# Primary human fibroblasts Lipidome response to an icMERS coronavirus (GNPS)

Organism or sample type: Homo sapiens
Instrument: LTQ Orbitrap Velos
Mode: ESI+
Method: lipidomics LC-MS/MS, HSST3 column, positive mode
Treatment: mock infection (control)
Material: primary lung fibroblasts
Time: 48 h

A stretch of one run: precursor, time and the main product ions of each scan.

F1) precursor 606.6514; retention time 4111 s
          mz           RA
=========================
    284.3272          701
    300.3609          109
    312.3503           54
    340.3919          999
    356.4140          120
    588.7233          125
    589.6980           43

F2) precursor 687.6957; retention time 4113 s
          mz           RA
=========================
    323.3582           53
    351.3542           65
    365.4093           74
    379.4295           62
    393.4312           96
    407.5009           74
    421.5057           76
    431.2292           77
    432.2007           71
    435.4652           79
    449.5399           70
    463.5329           71
    477.5638           97
    505.5953           79
    519.6119           77
    533.6401           77
    547.6791           68
    554.7579          119
    555.7790          193
    556.7402           94
    561.7120           75
    575.7688           64
    589.7726           78
    603.7410           59
    629.7833           67
    651.7742           75
    669.0002           63
    669.8461          999

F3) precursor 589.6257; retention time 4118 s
          mz           RA
=========================
    137.1460           35
    151.1259           78
    165.1935           39
    179.1925           39
    225.2661           39
    253.3194           31
    295.3650           52
    323.3318           47
    445.6756           34
    477.6906          116
    487.6921           39
    491.6563           95
    519.6859          134
    531.6500           35
    533.7424           64
    543.7001           79
    553.7288           64
    571.7095          999
    572.6109           82

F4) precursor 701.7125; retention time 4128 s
          mz           RA
=========================
    253.2039           57
    267.2081           58
    281.2341           76
    295.3094           55
    323.3404           65
    337.3253           85
    351.3822           70
    365.4158           80
    407.4348           83
    421.4785           59
    435.4970           83
    449.5079           72
    477.5743           70
    491.6506           57
    505.6566           70
    533.7310           69
    547.7184           56
    561.7018           60
    575.6448           60
    589.6998           55
    617.8265           69
    641.7096           74
    643.7183          107
    655.8888           58
    665.8015          115
    683.1642          108
    683.8315          999
    684.7606           78

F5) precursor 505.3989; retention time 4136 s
          mz           RA
=========================
    123.1261          257
    125.1547          163
    235.2958          226
    253.1682          335
    281.1156          412
    282.0011          231
    283.1023          899
    309.3694          307
    343.3655          213
    387.4380          201
    393.4222          245
    403.4612          267
    411.3520          239
    417.3440          870
    419.4969          166
    428.4628          222
    429.3041          330
    431.4561          181
    445.4775          615
    446.4122          279
    447.4795          999
    463.5535          255
    469.5661          629
    471.3732          170
    473.4917          229
    488.4677          752
    489.1537          581
    497.0565          577

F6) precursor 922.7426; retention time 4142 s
          mz           RA
=========================
    311.3070           39
    312.3054           71
    552.7736          334
    553.8046          113
    575.6948          356
    576.6561          999
    577.6434          815
    601.7610           50
    602.6954           57
    603.7183           55
    621.7468           46
    622.6329           94
    623.6530           94
    648.7404           36
    649.7111           66
    650.7112          100
    651.6802          125
    837.8671          110
    862.8611           45
    863.8527           34
    865.0072           63
    888.0686           37
    904.1329           43
    905.0386          147
    905.9756          658

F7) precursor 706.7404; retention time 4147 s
          mz           RA
=========================
     95.0855           51
     97.1012           37
    109.1011           43
    123.1168           51
    124.9999           43
    184.0733          999
    284.2948           33
    366.3991           34
    394.4034           32
    632.7098           36
    688.7343           67
    706.7448          503

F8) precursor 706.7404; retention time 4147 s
          mz           RA
=========================
    184.0823           44
    622.9238           31
    632.7989           43
    653.8545          118
    671.8518          999
    672.5231           50
    687.8544           37
    688.8922          212
    689.8600          322

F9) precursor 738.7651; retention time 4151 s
          mz           RA
=========================
    191.2172           59
    378.3323          150
    454.4184           41
    457.5256           42
    499.6593           44
    510.5036           50
    521.5480           81
    597.7139           76
    606.7877           58
    607.7507          269
    631.8102           57
    650.7560           50
    655.9712           62
    673.9056          203
    675.8339           47
    679.9463           81
    680.8414           53
    682.9716           50
    685.8295           77
    687.7218          104
    689.8583           59
    694.3942           47
    695.8879           43
    703.2747          115
    704.0162          168
    710.8079           48
    720.7670          999
    721.7810          227

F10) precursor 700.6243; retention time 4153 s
          mz           RA
=========================
    371.3534           36
    441.3919           45
    515.4695           38
    537.6729           69
    554.8694          167
    555.7846           75
    567.8494           48
    568.9061          242
    569.8566          149
    571.6921           37
    572.7679           94
    583.0986           41
    613.7839           38
    624.6282           55
    640.6957          111
    641.6745          109
    642.7186          174
    643.7056           57
    657.9520           63
    658.9813           57
    665.0080           89
    665.8956           78
    671.8794           43
    672.8412           46
    681.9502          317
    682.8773          787
    683.7792          999
    684.6162           53

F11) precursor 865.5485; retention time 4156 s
          mz           RA
=========================
    340.0398           99
    491.5626          999
    492.2163           55
    806.8468           83
    847.0623           40
    847.9482           80
    848.6371          137

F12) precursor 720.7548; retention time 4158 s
          mz           RA
=========================
     95.0855           36
     97.1009           41
    109.1012           57
    124.9998           46
    184.0730          999

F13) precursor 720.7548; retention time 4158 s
          mz           RA
=========================
    184.1239          103
    269.3122           34
    283.3560           33
    297.2714           61
    311.3324           47
    325.4026           44
    353.4081           37
    367.4103           68
    380.4651           37
    381.4155           47
    395.4805           52
    409.4378           57
    437.5264           35
    451.4938           46
    493.6648           40
    521.3621           38
    579.6642           74
    595.4757           41
    605.7531           34
    647.8441           37
    660.8892           38
    662.7397           49
    667.9930           47
    684.7859           48
    685.8434          375
    702.0244          148
    703.0225          517
    703.8534          999

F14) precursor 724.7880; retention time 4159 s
          mz           RA
=========================
    364.2894           92
    688.8927          133
    689.9042          156
    705.9952           50
    706.9021          999
    707.6907          109

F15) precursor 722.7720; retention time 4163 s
          mz           RA
=========================
    647.8623           73
    663.7094           36
    669.9514          112
    687.8639          418
    703.8892           42
    704.8556          291
    705.7921          999

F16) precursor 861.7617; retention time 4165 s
          mz           RA
=========================
    523.6622           81
    525.4988           74
    549.6721           82
    551.6345           68
    563.5970           70
    565.6847           76
    576.6706           73
    588.8361           86
    589.6208          104
    590.7470           86
    591.8138           70
    605.0014           65
    605.7520          109
    720.9937          139
    737.8951          118
    788.0416          102
    798.0676           65
    801.9506          360
    802.8849          157
    803.9803          157
    805.9955          139
    826.0016          138
    826.9735          168
    830.0438           66
    835.0774           67
    843.4868          377
    844.1171          999
    845.0176          857

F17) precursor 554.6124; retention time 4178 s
          mz           RA
=========================
    282.3160           34
    283.3195           36
    296.3315          763
    297.3349          999
    298.3382          113
    300.3263           95
    301.3296          109
    535.6010          394
    536.6049          113
    554.6151          690

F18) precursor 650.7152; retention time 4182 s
          mz           RA
=========================
    295.3477          122
    632.9065          282
    633.8434          999

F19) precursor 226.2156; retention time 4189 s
          mz           RA
=========================
     86.1225          465
    100.1220          287
    166.2045          383
    167.1698          999
    180.1919           67
    198.1613           45
    207.2345           39
    208.1357          301
    209.2478          170
    226.2174           99

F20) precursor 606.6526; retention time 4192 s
          mz           RA
=========================
    284.3320           57
    587.8477           65
    588.8386          999
    589.8213          150

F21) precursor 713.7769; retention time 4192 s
          mz           RA
=========================
     97.1011           35
    132.1382          162
    133.1417           63
    580.6394           45
    581.6414          403
    582.6448          999
    695.7433           30

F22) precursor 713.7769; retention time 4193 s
          mz           RA
=========================
    580.8834          175
    581.8625          977
    582.7883          999
    583.7681           43

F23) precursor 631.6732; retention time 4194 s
          mz           RA
=========================
    151.1089           43
    165.1867           38
    179.1806           38
    193.1471           59
    253.2809           30
    309.3072           43
    323.3847           49
    365.4062           74
    379.4682          109
    393.4081           67
    407.4669           64
    421.5152           89
    449.5296           67
    463.6717           85
    519.7198           80
    529.6661           37
    533.7509           72
    547.6655          115
    557.7690           32
    561.8276           77
    571.7545           60
    573.6100           57
    575.6719           76
    595.7316           40
    613.7598          999
    614.7316          106

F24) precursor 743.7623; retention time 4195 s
          mz           RA
=========================
    281.3010           36
    323.3726           39
    337.3422           58
    351.2885           44
    365.4447           54
    379.3680           48
    407.4779           56
    463.5603           48
    477.5120           60
    491.5884           48
    533.6736           37
    561.6588           45
    575.7258           45
    603.6993           45
    617.7053           47
    655.8604           41
    659.8116           38
    669.8489           52
    673.8464           43
    683.8171           63
    685.8392           70
    687.8141           50
    697.9821           64
    707.9718           70
    713.7267           49
    724.9436           39
    725.9099          999
    726.8710           51

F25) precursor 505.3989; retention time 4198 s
          mz           RA
=========================
    123.1200           45
    209.2155           33
    223.1315           49
    253.1988          135
    281.2276          135
    282.2089           38
    283.1774          131
    343.1850           49
    357.3504           33
    400.8583           35
    417.2800          135
    429.4016           52
    435.6593           52
    443.3014           48
    445.4834          128
    447.4786          160
    462.5135           65
    469.5085          119
    470.5007           80
    487.5546          999
    488.5152          193
    497.2512          112

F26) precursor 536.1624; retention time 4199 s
          mz           RA
=========================
     97.1011           48
    149.0449          429
    167.0554          109
    221.0847           82
    223.0637          101
    239.0950           55
    281.0511          577
    299.0617          999
    341.0180           82
    344.9756          120
    359.0286          181
    415.0365          534
    503.1056           74

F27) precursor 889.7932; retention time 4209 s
          mz           RA
=========================
    533.6616           96
    551.5742          148
    559.7559           65
    564.7166           67
    565.7161           87
    566.6757           64
    577.7016          142
    578.6983           90
    589.7469          127
    590.8241          173
    591.8475           81
    592.7708          131
    593.6592           73
    603.8163          106
    604.7876           81
    615.7937           67
    616.7385           75
    617.8151          106
    830.0334          312
    830.8214          162
    831.8837           90
    844.1073           65
    854.2134          115
    855.0316          165
    855.8057           75
    871.4659          381
    872.1044          573
    873.0464          999

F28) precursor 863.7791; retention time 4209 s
          mz           RA
=========================
     95.0858          217
     97.1010          160
    106.9006          168
    107.0856          156
    109.1014          197
    123.1164          158
    163.1481          118
    184.0728          440
    197.0803          236
    237.1533          130
    296.3331          154
    396.4859          118
    417.3029          128
    429.2523          109
    534.6010          230
    550.5920          723
    551.5910          272
    580.0253          114
    590.6588          629
    591.6625          328
    592.6428          115
    606.6547          999
    607.6534          528
    690.9103          117
    807.6599          142
    826.9134          200
    844.9171          760
    845.9249          622

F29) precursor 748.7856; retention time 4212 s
          mz           RA
=========================
    184.0731          999
    385.2713           33

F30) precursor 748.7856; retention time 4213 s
          mz           RA
=========================
    184.0875           78
    364.3336           70
    674.8804           78
    695.9122          123
    713.0754           59
    713.9233          999
    730.2666           34
    730.9340          242
    731.9224          380

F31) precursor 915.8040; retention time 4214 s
          mz           RA
=========================
    566.7166           85
    577.6206           90
    587.7334          147
    591.5983           66
    607.2945           73
    614.6411          108
    616.7510          114
    628.7695          101
    629.6481           83
    631.7110          110
    641.7672           73
    642.7744           93
    645.7313          184
    646.7100          101
    659.7797          105
    841.8669           86
    853.2206           72
    854.0829           86
    855.4065          114
    856.0955          172
    857.9357          104
    859.9150          287
    880.1215          208
    881.1262          129
    883.0236           79
    897.1101          469
    898.0079          999
    898.9526          992

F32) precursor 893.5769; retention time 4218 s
          mz           RA
=========================
    340.0582           81
    501.6622          660
    519.6786          999
    580.8160           40
    611.7335           38
    636.7712           49
    637.6593           49
    833.8036           54
    835.0049           44
    875.2200           90
    876.1268          260
    876.8073           97

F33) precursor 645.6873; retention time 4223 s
          mz           RA
=========================
    137.0040           33
    151.1581           37
    165.1192           73
    179.1777           35
    193.1645           38
    253.3003           34
    267.2898           43
    281.2456           55
    295.3512           59
    309.3013           67
    323.3596           63
    351.4138          109
    379.4675          127
    393.4461          105
    421.4853          147
    491.6553          104
    519.6873          120
    533.6571          112
    547.7830          116
    557.6901           33
    561.7930          117
    575.7322           92
    585.7336           34
    587.5216           73
    589.7216          120
    627.7858          999
    628.6833           87

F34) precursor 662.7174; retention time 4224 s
          mz           RA
=========================
    285.1077           68
    326.3990          156
    341.2976          110
    551.4352           87
    578.9124           43
    602.7877          102
    604.6813           91
    606.9849          137
    607.6891          417
    620.7537           58
    626.7925           77
    627.8441           96
    634.9435           43
    644.7780          819
    645.8271          999

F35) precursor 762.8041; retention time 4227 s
          mz           RA
=========================
    184.0732          999
    185.0769          122
    186.0779           53

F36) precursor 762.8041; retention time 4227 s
          mz           RA
=========================
    184.0231          756
    184.9698          131
    186.0574           66
    281.0551           57
    283.0724           69
    356.9210           43
    378.3391           50
    431.2585           47
    505.2991           45
    506.2432           76
    507.3259           56
    577.6017          302
    649.8466           61
    702.8601           94
    703.7230           40
    704.7465           54
    727.0500           97
    727.9492          422
    728.9277           50
    744.8679          999
    745.8817          743

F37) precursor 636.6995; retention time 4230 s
          mz           RA
=========================
    282.3395           76
    296.3450          151
    300.3445          999
    356.4355          955
    618.8224          965
    619.8278          254

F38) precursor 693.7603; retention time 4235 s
          mz           RA
=========================
    301.3685           37
    328.3855           46
    633.8628           50
    635.4153           47
    647.7974           64
    657.7273           31
    658.7839           41
    675.1462           84
    675.9973          351
    676.8497          999

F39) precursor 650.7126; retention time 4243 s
          mz           RA
=========================
    300.3265          134
    310.3189           66
    325.4058           34
    328.3966           45
    338.3937           49
    356.4197          292
    365.3725           49
    412.4957           39
    562.7029           33
    590.7433           69
    592.5991           58
    594.5595           61
    614.7661           48
    632.7657          750
    633.7806          999

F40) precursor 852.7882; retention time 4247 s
          mz           RA
=========================
    550.6926           76
    551.6781          268
    552.6537          592
    553.6146          570
    577.6923          241
    578.6617          805
    579.6318          999
    580.6558           62
    581.7268           58
    606.6820           36
    607.6758           55
    835.9543          165

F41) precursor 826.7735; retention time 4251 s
          mz           RA
=========================
     95.0856          178
     96.0888           55
     97.1011           59
    109.1012          149
    110.1040           39
    111.1169           50
    123.1168          111
    124.1201           35
    137.1319           63
    184.0731           98
    239.2369          147
    240.2403          133
    523.4735           37
    524.4756           78
    525.4775           74
    551.5020          255
    552.5063          933
    553.5095          999
    580.5397           55
    581.5412           92

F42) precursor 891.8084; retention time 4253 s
          mz           RA
=========================
    551.6304           92
    576.7319          226
    577.7721           98
    578.7620          121
    579.7301          117
    589.7069           81
    590.6947          117
    591.7887          324
    592.7662          329
    593.6616          133
    594.8447          121
    603.7272           88
    604.7600          188
    605.6553           99
    607.7452           94
    609.6766           93
    617.7075          140
    618.7766          195
    620.7758          137
    635.8315          135
    815.8610           84
    835.9448          167
    856.3058           91
    857.1268          153
    873.1797          327
    874.0372          999
    875.0120          610
    875.7102           80

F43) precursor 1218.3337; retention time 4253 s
          mz           RA
=========================
    608.6694          502
    609.6732          999
    610.6767          511

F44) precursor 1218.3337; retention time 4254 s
          mz           RA
=========================
    608.8711          488
    609.8223          999
    610.7848          484

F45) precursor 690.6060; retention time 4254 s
          mz           RA
=========================
    193.2324           54
    284.3058           66
    364.4487           35
    368.7777           36
    369.4395          562
    370.4118          999
    371.4150          671
    544.7314           30
    549.7237           91
    564.6545           34
    591.8358           36
    606.6627           40
    614.1200           60
    629.6996           44
    630.8602           51
    631.8398           31
    633.6267           35
    634.7416           34
    648.9319           51
    653.9905           36
    655.0063           45
    655.8054           99
    658.9600           61
    660.8430           30
    663.1235           35
    672.0042           83
    672.8397          657
    673.7936          748

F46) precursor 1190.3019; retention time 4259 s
          mz           RA
=========================
    296.3311           31
    580.6382          495
    581.6413          938
    582.6443          449
    608.6689          449
    609.6725          999
    610.6758          509

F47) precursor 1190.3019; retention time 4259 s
          mz           RA
=========================
    580.8163          507
    581.7906          964
    582.7728          463
    608.8060          498
    609.8157          999
    610.8102          545

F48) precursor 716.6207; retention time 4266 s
          mz           RA
=========================
    369.4073          394
    370.4068          999
    575.5826          102
    656.8076           48
    658.7161           42
    680.8285           42
    697.8689          173
    698.9650          487
    699.7789          322

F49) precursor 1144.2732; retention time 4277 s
          mz           RA
=========================
    427.4257           73
    505.5115           72
    609.1856          120
    639.5687           85
    667.4779          135
    725.0435           71
    731.4221          174
    755.7621           97
    802.8805           94
    807.9741           72
    824.1899           75
    871.1152          102
    891.7705          660
    892.8208          867
    962.3632           80
    968.4227           70
   1030.0294          126
   1031.9369           72
   1034.2372          124
   1070.1490          123
   1084.3585          375
   1085.2795           75
   1108.1777          279
   1112.3408          117
   1114.2209          118
   1126.2614          999
   1127.2620          252
   1136.4752           95

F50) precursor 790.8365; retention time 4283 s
          mz           RA
=========================
    123.1170           32
    125.0004           45
    184.0732          999
    185.0771          142
    186.0769           61

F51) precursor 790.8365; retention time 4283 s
          mz           RA
=========================
    183.9929           42
    605.6730          456
    649.6281           58
    717.0114           72
    737.9111           92
    755.1036           42
    755.9626          999
    756.6223           58
    772.0126           49
    772.9385          219
    773.9323          366
